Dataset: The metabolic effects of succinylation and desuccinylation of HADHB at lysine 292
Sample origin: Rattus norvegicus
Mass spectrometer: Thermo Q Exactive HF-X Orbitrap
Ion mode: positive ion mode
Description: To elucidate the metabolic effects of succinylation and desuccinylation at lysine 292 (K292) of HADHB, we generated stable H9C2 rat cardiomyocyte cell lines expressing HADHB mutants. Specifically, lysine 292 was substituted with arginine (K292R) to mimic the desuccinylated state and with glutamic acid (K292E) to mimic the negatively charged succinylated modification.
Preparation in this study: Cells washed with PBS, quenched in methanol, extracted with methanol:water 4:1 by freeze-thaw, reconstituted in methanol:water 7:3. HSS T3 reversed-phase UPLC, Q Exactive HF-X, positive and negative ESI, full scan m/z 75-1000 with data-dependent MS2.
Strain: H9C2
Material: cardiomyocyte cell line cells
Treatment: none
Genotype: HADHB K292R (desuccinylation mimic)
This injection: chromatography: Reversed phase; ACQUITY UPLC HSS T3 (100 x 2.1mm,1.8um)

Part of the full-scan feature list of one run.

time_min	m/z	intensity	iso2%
2.84	621.572	5.7e7	-
2.84	710.078	4.4e7	-
2.84	621.822	2.0e7	-
2.84	154.991	1.4e7	-
2.84	709.652	1.2e7	-
2.84	621.946	1.2e7	-
2.84	828.084	1.0e7	-
2.85	621.323	8.2e7	-
2.85	709.936	4.8e7	-
2.85	709.794	3.7e7	-
2.85	710.220	3.4e7	-
2.85	621.067	2.3e7	-
2.85	552.509	1.2e7	-
2.85	710.505	1.2e7	-
2.87	198.097	5.2e8	-
2.87	195.088	1.8e8	9
2.87	710.362	2.3e7	-
2.87	552.397	1.1e7	-
2.88	80.050	1.1e7	-
2.89	552.286	9.2e6	-
2.90	431.027	2.8e7	-
2.90	431.228	2.8e7	-
2.90	431.426	1.8e7	-
2.90	538.780	1.5e7	-
2.90	431.628	1.1e7	-
2.90	538.532	1.0e7	-
2.97	83.061	1.3e8	-
3.00	388.254	2.6e7	4
3.03	110.021	3.7e7	-
3.08	621.321	1.7e7	-
3.08	434.030	9.7e6	-
3.08	433.831	9.0e6	-
3.15	432.280	2.2e7	5
3.22	98.985	2.4e7	-
3.22	338.196	9.0e6	-
3.23	80.050	1.0e7	-
3.29	476.308	1.3e7	5
3.42	276.127	4.2e7	4
3.44	80.050	1.1e7	-
3.53	353.118	2.9e7	5
